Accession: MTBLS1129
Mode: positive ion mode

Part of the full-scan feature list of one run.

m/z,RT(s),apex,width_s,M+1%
302.304,352,4.8e3,3,22
218.151,352,4.8e3,8,-
703.570,352,3.8e3,20,-
415.351,353,1.1e4,3,-
301.074,353,4.2e3,92,-
126.992,353,4.9e3,8,-
361.272,354,7.5e3,3,28
497.199,354,3.8e3,4,28
270.625,354,3.2e3,3,-
236.999,354,4.4e3,1,-
520.338,355,1.1e4,4,28
437.190,355,3.2e3,15,24
544.337,355,1.7e4,3,29
291.646,355,6.2e3,3,30
282.907,355,4.2e3,5,-
291.196,356,7.7e3,4,-
229.139,357,4.3e3,4,-
482.323,357,5.0e3,3,25
526.292,358,1.8e4,3,28
218.151,359,4.2e3,5,-
568.337,359,7.5e3,3,35
478.291,360,1.0e4,3,27
479.186,360,9.2e3,3,25
270.625,360,8.4e3,3,-
497.198,360,7.9e3,3,26
524.271,360,7.3e3,3,-
540.238,360,5.4e3,3,-
302.215,360,4.2e3,4,22
484.281,360,3.7e3,4,-
457.397,360,9.6e3,3,28
361.272,360,4.2e3,4,29
188.918,361,1.3e4,1,-
316.054,361,1.2e4,2,-
100.111,361,5.2e3,2,-
273.953,361,4.6e3,17,-
77.037,361,4.2e3,1,-
212.073,361,3.4e3,3,-
603.287,361,5.6e3,3,-
437.370,361,3.8e3,3,23
659.247,361,3.8e3,5,-
330.126,361,3.3e3,5,-
643.277,361,3.0e3,4,-
542.318,361,8.3e3,3,28
566.322,361,8.2e3,3,32
604.293,361,6.8e3,3,-
628.291,361,4.5e3,3,34
321.622,361,3.4e3,3,-
333.620,361,3.1e3,3,-
271.656,361,3.0e3,3,-
327.079,362,5.0e3,4,19
790.555,362,3.5e3,44,-
225.911,364,4.7e3,3,-
603.539,364,3.9e3,3,-
272.936,364,7.3e3,3,-
337.108,364,5.3e3,3,-
126.990,364,4.7e3,20,-
289.153,364,3.3e3,2,-
330.335,364,1.3e4,3,21
255.945,364,1.1e4,7,-
448.341,365,1.8e4,3,25
272.933,365,7.7e3,13,-
218.148,365,4.2e3,4,-
606.553,366,3.0e3,30,26
82.014,367,5.5e3,61,-
229.139,367,4.0e3,7,-
235.169,367,6.8e3,3,-
435.284,367,3.0e3,3,-
528.307,368,4.1e3,3,38
454.292,369,4.5e3,3,-
313.271,369,4.3e3,3,23
369.351,369,4.0e3,58,-
256.954,369,3.5e3,3,-
73.532,370,5.3e3,281,-
279.233,370,3.6e3,4,-
462.296,370,6.6e3,3,-
104.106,370,1.9e4,4,6
267.648,370,1.9e4,3,28
518.321,370,9.5e3,3,25
580.293,370,5.6e3,3,34
309.621,370,3.7e3,3,-
268.147,370,4.8e3,3,-
309.625,370,3.3e3,3,-
168.024,371,3.4e3,32,-
234.040,371,3.3e3,11,-
426.347,371,3.9e3,3,-
704.578,371,3.1e3,5,27
255.942,372,1.1e4,3,-
332.331,372,5.8e3,3,24
786.602,373,3.3e3,14,-
354.281,374,3.2e3,11,-
261.127,374,3.1e3,10,-
256.954,375,3.7e3,3,-
504.307,375,3.5e3,3,30
237.002,375,4.4e3,4,-
255.945,375,1.1e4,4,-
796.537,375,1.1e4,4,47
546.354,375,1.4e4,3,28
125.084,375,5.4e3,45,-
282.903,375,4.0e3,3,-
757.467,376,1.4e4,3,-
292.654,376,4.1e3,3,34
375.206,376,3.0e3,2,-
291.252,376,1.3e4,3,20
316.228,376,6.2e3,5,-
329.207,376,3.7e3,4,-
335.278,377,1.9e4,3,-
246.623,377,1.0e4,3,23
476.273,377,8.8e3,3,20
492.239,377,6.4e3,3,-
380.336,377,5.5e3,4,24
336.309,377,1.0e4,4,21
691.463,377,5.2e3,4,-
729.417,377,3.4e3,4,-
450.362,377,3.3e3,3,33
436.283,377,8.1e3,3,-
449.196,377,4.5e3,3,22
736.512,377,3.5e3,3,-
473.372,378,3.5e3,4,-
647.435,378,8.4e3,4,-
692.490,378,6.1e3,4,41
664.726,378,5.7e3,3,-
685.391,378,5.5e3,3,41
343.197,378,4.8e3,4,39
597.282,378,1.4e4,3,29
603.293,378,5.9e3,3,-
318.622,378,5.1e3,4,-
499.346,378,4.8e3,4,-
515.316,379,1.6e4,2,54
478.329,379,1.4e4,4,24
534.291,379,9.8e3,2,28
301.633,379,9.1e3,4,36
459.249,379,8.6e3,2,-
648.462,379,8.5e3,4,34
496.854,379,7.4e3,2,-
564.314,379,6.4e3,3,44
321.185,379,5.2e3,4,-
318.117,379,4.9e3,4,-
277.665,379,4.2e3,3,-
126.993,379,3.9e3,2,-
602.273,379,3.6e3,4,-
259.658,379,3.5e3,3,-
234.040,379,3.4e3,12,-
665.253,379,3.1e3,3,36
603.409,379,1.3e4,4,-
620.690,379,1.2e4,3,-
301.637,379,8.7e3,3,-
641.363,379,7.8e3,4,36
177.955,379,5.3e3,7,-
258.643,379,3.3e3,2,-
760.587,379,7.6e3,3,-
559.384,380,1.8e4,4,-
576.655,380,1.5e4,3,-
604.439,380,1.3e4,3,-
299.170,380,5.7e3,4,34
522.355,380,1.8e4,3,26
597.338,380,1.0e4,3,-
435.304,380,8.0e3,4,51
365.135,381,1.7e4,8,20
553.312,381,9.8e3,5,-
280.657,381,5.8e3,3,-
560.414,381,1.5e4,3,31
532.618,381,1.4e4,3,-
400.546,381,4.5e3,2,-
516.386,382,1.9e4,4,27
399.253,382,1.3e4,4,-
509.284,382,8.0e3,4,28
272.936,382,6.5e3,9,-
488.584,382,5.9e3,3,-
282.903,382,4.3e3,9,-
493.540,382,3.4e3,3,-
315.180,382,4.6e3,5,-
255.140,382,4.3e3,5,-
449.506,382,4.3e3,3,-
384.310,382,1.0e4,6,-
465.261,382,6.3e3,5,27
405.467,383,6.3e3,3,-
356.279,383,5.2e3,5,28
435.286,383,3.9e3,27,-
218.151,383,3.4e3,2,-
530.322,384,4.9e3,4,40
236.999,384,4.3e3,8,-
231.907,384,4.9e3,3,-
463.263,384,4.3e3,10,37
261.127,384,3.6e3,2,-
232.930,384,4.8e3,3,-
126.989,384,4.2e3,10,-
256.954,384,3.5e3,8,-
282.907,385,3.9e3,3,-
437.194,385,3.8e3,15,-
284.330,385,1.6e4,4,20
272.933,385,6.5e3,15,-
354.289,385,3.1e3,3,-
316.228,385,8.4e3,4,-
218.148,385,3.5e3,7,-
259.631,386,1.2e4,3,23
475.211,386,8.5e3,3,-
372.349,386,1.0e4,3,26
518.255,386,7.5e3,4,-
502.288,387,9.4e3,4,29
339.289,387,7.7e3,8,20
462.296,387,6.8e3,4,-
322.630,388,4.7e3,4,43
606.308,388,9.7e3,3,-
522.590,388,6.3e3,3,-
504.344,388,5.6e3,5,30
272.666,388,4.2e3,4,55
257.601,388,3.2e3,3,-
266.284,388,5.1e3,4,-
456.215,388,4.4e3,3,-
289.658,388,3.9e3,2,29
476.246,389,1.7e4,3,19
433.202,389,1.5e4,3,-
438.511,389,1.4e4,3,-
225.911,389,6.8e3,24,-
456.221,389,4.3e3,3,-
539.238,389,3.1e3,4,23
236.999,390,3.5e3,3,-
481.345,390,8.7e3,3,-
428.333,390,6.8e3,18,-
524.297,390,1.1e4,5,-
218.151,390,3.4e3,4,-
188.919,391,1.5e4,1,-
101.949,391,1.2e4,2,-
231.907,391,1.1e4,12,-
280.095,391,8.8e3,3,-
319.194,391,7.1e3,2,-
100.111,391,5.7e3,1,-
77.037,391,5.5e3,1,-
216.951,391,3.5e3,6,-
572.369,391,9.9e3,3,34
300.992,391,8.8e3,5,21
305.666,391,3.3e3,3,39
255.945,392,9.1e3,9,-
363.320,392,5.7e3,4,-
125.087,392,5.5e3,5,-
481.314,392,5.0e3,3,-
384.307,392,3.1e3,11,-
301.139,393,8.5e3,4,17
383.406,393,4.6e3,2,-
406.272,393,1.1e4,3,18
399.176,393,9.1e3,3,-
342.335,393,3.4e3,3,-
355.068,393,3.2e3,3,-
452.373,394,1.3e4,3,28
282.903,394,3.8e3,30,-
371.101,394,3.6e3,4,-
255.942,394,8.5e3,6,-
326.377,394,4.2e3,3,-
510.352,394,4.2e3,5,28
261.127,395,3.8e3,7,-
440.409,396,1.1e4,3,30
414.355,396,3.6e3,3,-
790.557,396,3.2e3,36,-
459.220,397,1.1e4,3,-
251.632,397,1.1e4,5,-
482.234,397,3.2e3,5,-
486.294,397,1.1e4,4,26
459.215,397,9.7e3,5,-
508.375,398,1.7e4,4,25
502.260,398,7.1e3,4,25
231.904,398,4.3e3,5,-
301.077,398,4.2e3,2,-
506.356,398,5.4e3,3,-
548.370,398,1.2e4,4,-
780.512,398,6.0e3,4,37
229.139,398,4.8e3,25,-
509.385,398,4.1e3,3,-
293.663,398,3.3e3,4,39
368.351,399,9.1e3,3,-
369.353,399,4.6e3,11,25
255.945,399,8.0e3,12,-
400.299,399,3.2e3,5,-
468.308,399,5.5e3,4,-
736.481,400,7.1e3,4,46
297.238,400,3.4e3,6,-
437.197,400,3.3e3,4,-
510.355,401,1.7e4,4,25
343.285,401,3.9e3,12,-
692.456,401,7.4e3,4,46
236.999,401,3.4e3,13,-
394.351,402,4.3e3,4,-
722.504,402,3.8e3,6,36
305.268,402,1.9e4,3,20
350.325,402,1.7e4,4,18
349.293,402,1.1e4,4,-
343.223,402,4.9e3,2,30
330.247,402,3.0e3,5,-
151.095,403,5.4e3,2,-
272.933,403,5.3e3,7,-
399.767,403,4.6e3,4,-
228.229,403,4.8e3,2,-
465.313,403,7.8e3,4,-
678.478,403,5.4e3,5,36
124.960,403,3.3e3,27,-
201.975,403,3.2e3,53,-
648.432,404,6.8e3,4,36
413.268,404,3.8e3,21,-
634.451,404,6.9e3,5,36
452.313,404,1.2e4,5,21
354.282,404,3.4e3,14,-
237.002,404,3.3e3,3,-
590.425,406,8.4e3,5,32
625.396,406,6.4e3,2,-
604.404,406,5.6e3,4,37
231.907,406,3.4e3,2,-
160.985,407,3.2e3,16,-
546.399,407,7.0e3,6,33
218.148,407,3.4e3,4,-
490.328,408,9.3e3,4,24
560.380,408,5.1e3,3,35
238.943,408,3.1e3,13,-
725.549,408,3.2e3,4,-
507.329,408,4.5e3,6,-
421.224,408,3.4e3,2,40
236.999,408,3.1e3,4,-
502.372,409,5.2e3,7,29
463.301,409,4.8e3,4,-
458.348,409,3.2e3,5,-
782.565,409,4.5e3,18,-
360.361,409,1.2e4,3,-
231.907,410,3.7e3,11,-
430.389,410,1.9e4,3,23
375.249,410,6.5e3,6,23
452.313,410,1.4e4,4,20
419.276,410,5.7e3,6,-
722.518,410,4.3e3,4,-
516.365,411,4.2e3,3,34
272.933,412,4.1e3,3,-
117.959,412,3.7e3,141,-
504.309,413,4.5e3,3,-
383.201,413,3.7e3,4,-
341.304,413,1.5e4,4,22
330.245,413,3.8e3,5,-
810.599,413,3.7e3,13,-
504.301,413,4.3e3,3,-
218.151,413,3.5e3,4,-
260.638,413,3.4e3,4,-
104.106,414,9.9e3,4,-
546.355,414,7.6e3,3,28
261.127,414,4.8e3,3,-
312.362,415,9.3e3,3,25
272.933,415,3.7e3,4,-
398.762,415,3.5e3,48,-
400.379,416,8.0e3,3,24
399.769,416,5.9e3,17,-
229.139,416,5.3e3,9,-
538.340,416,3.5e3,7,23
197.916,416,3.5e3,66,-
182.961,417,4.0e3,60,-
354.282,417,3.5e3,8,-
115.963,417,9.1e3,149,-
625.393,417,6.7e3,15,-
732.552,417,5.8e3,16,43
309.202,417,6.8e3,4,-
225.911,418,1.1e4,54,-
628.535,418,3.1e3,11,-
480.404,418,3.9e3,4,36
688.519,418,3.1e3,3,44
443.251,419,3.8e3,8,-
238.943,419,3.0e3,16,-
124.959,419,3.1e3,10,-
644.492,420,4.6e3,4,39
354.286,420,3.6e3,4,-
441.188,420,1.3e4,3,20
425.426,420,6.3e3,2,-
403.231,420,4.4e3,3,-
101.950,421,1.4e4,2,-
338.343,421,1.3e4,2,-
255.945,421,8.6e3,10,-
151.034,421,8.3e3,18,-
310.310,421,6.5e3,4,-
100.111,421,6.4e3,1,-
77.038,421,5.8e3,2,-
212.073,421,3.2e3,1,-
448.289,421,7.8e3,3,-
329.158,421,3.1e3,4,-
269.643,421,7.3e3,4,-
566.279,421,6.5e3,3,32
600.467,421,6.2e3,3,-
520.271,422,1.9e4,4,-
538.243,422,5.8e3,3,29
461.263,422,5.2e3,4,31
518.255,422,5.0e3,5,-
477.228,422,1.3e4,4,-
501.296,422,3.9e3,3,-
273.163,422,3.4e3,4,-
522.318,422,8.8e3,3,58
556.440,422,7.4e3,4,30
726.557,422,4.6e3,8,21
646.280,422,3.4e3,3,55
562.325,423,1.2e4,3,31
506.360,423,1.1e4,4,28
468.438,423,8.3e3,3,32
631.326,423,6.7e3,3,33
546.593,423,6.2e3,2,-
290.669,423,1.5e4,3,29
524.785,423,1.5e4,3,-
487.281,423,1.0e4,3,-
543.346,423,8.3e3,3,50
625.313,423,7.7e3,2,-
